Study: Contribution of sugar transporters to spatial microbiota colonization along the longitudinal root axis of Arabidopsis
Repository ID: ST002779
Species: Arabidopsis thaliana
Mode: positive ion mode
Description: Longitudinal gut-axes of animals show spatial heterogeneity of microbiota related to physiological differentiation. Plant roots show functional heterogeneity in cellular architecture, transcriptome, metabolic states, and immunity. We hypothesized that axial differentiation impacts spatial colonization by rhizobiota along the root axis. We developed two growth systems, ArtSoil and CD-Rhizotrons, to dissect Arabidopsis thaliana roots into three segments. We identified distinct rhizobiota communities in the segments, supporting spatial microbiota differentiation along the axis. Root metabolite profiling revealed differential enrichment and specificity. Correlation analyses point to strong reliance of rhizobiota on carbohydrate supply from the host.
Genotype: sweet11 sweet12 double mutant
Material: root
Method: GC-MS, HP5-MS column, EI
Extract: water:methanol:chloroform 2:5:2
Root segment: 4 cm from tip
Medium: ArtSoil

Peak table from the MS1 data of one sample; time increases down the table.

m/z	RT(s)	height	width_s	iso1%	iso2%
369.1	863	1.9e3	2	-	-
281.0	863	4.6e3	2	28	-
335.1	863	3.5e3	2	31	27
219.0	863	2.6e3	2	-	-
271.1	863	1.6e3	2	-	-
355.0	863	1.3e3	1	39	26
247.0	864	3.4e3	2	-	-
243.1	864	2.7e3	2	-	-
242.0	864	2.4e3	2	-	-
307.1	864	1.3e3	2	-	-
204.0	864	3.1e3	2	-	-
345.1	865	1.3e3	3	-	-
249.1	866	1.8e3	2	-	-
84.0	866	2.7e3	3	-	-
155.9	866	1.8e3	2	-	-
202.0	866	1.5e3	2	-	-
213.1	866	1.1e4	2	20	11
227.1	867	2.8e3	2	-	-
241.0	868	1.3e3	2	-	-
110.0	868	2.2e3	2	-	-
218.1	868	1.8e3	2	-	-
179.0	869	5.0e3	2	22	-
361.1	869	1.8e3	2	38	23
113.0	869	1.6e3	4	-	-
71.1	869	4.8e3	2	-	-
85.1	869	4.5e3	2	-	-
99.0	869	2.3e3	2	-	-
247.0	870	1.6e3	3	29	-
258.0	870	1.5e3	2	-	-
245.1	870	5.9e3	2	-	-
129.0	870	5.8e3	3	-	-
246.0	870	2.6e3	2	-	-
288.0	870	1.4e3	2	31	-
231.0	870	2.3e3	3	-	-
172.0	871	1.5e3	4	-	-
242.0	872	1.9e3	2	-	-
277.1	872	2.3e3	2	-	-
364.1	872	1.5e3	2	-	-
335.1	872	2.1e3	2	-	-
89.0	875	3.7e3	3	-	-
163.0	875	1.9e3	2	-	-
247.1	875	1.0e4	2	29	14
305.1	875	8.3e3	2	-	-
220.1	875	5.8e3	2	-	-
365.2	875	4.8e3	2	31	14
306.1	875	3.3e3	2	-	-
435.2	875	3.2e3	2	29	-
221.0	875	3.0e3	2	-	-
145.0	875	2.2e3	2	-	-
345.1	875	2.1e3	2	-	-
233.0	875	1.9e3	3	19	-
301.1	875	1.9e3	2	-	-
169.0	875	1.9e3	2	-	-
299.1	875	1.5e3	3	-	-
321.1	875	1.5e3	2	35	-
129.0	875	8.8e3	2	-	-
319.1	875	6.8e3	2	-	-
335.1	875	3.3e3	2	34	17
156.0	875	2.0e3	2	-	-
375.1	875	2.0e3	2	36	28
118.0	875	1.8e3	3	-	-
361.1	875	1.8e3	2	34	28
271.0	875	1.6e3	2	-	-
185.0	875	1.5e3	2	-	-
227.0	875	1.4e3	2	-	-
291.1	875	1.3e3	2	-	-
117.0	876	9.8e3	2	-	-
132.0	876	8.5e3	2	-	-
191.0	876	6.8e3	2	21	-
143.0	876	5.7e3	3	-	-
229.0	876	4.7e3	2	-	-
230.0	876	3.6e3	2	-	-
257.0	876	3.4e3	2	-	-
141.0	876	2.8e3	2	-	-
320.1	876	2.5e3	2	-	-
113.0	876	2.4e3	2	-	-
155.0	876	2.4e3	2	-	-
160.0	876	2.2e3	2	-	-
150.0	876	2.2e3	2	-	-
114.0	876	2.1e3	2	-	-
285.0	876	2.0e3	2	-	-
144.0	876	1.9e3	2	-	-
214.0	876	1.9e3	2	-	-
232.0	876	1.8e3	2	-	-
197.0	876	1.5e3	2	-	-
272.0	876	1.3e3	2	-	-
317.1	876	1.0e4	2	-	-
204.1	876	8.9e3	2	-	-
358.1	876	8.9e3	1	-	-
99.0	876	8.5e3	2	-	-
101.0	876	8.4e3	2	-	-
202.1	876	8.4e3	2	-	-
116.0	876	8.2e3	2	-	-
159.0	876	7.0e3	2	-	-
259.1	876	6.8e3	2	-	-
115.0	876	6.3e3	2	-	-
158.0	876	5.9e3	2	-	-
242.1	876	5.6e3	2	-	-
203.1	876	5.3e3	2	-	-
246.1	876	5.3e3	2	-	-
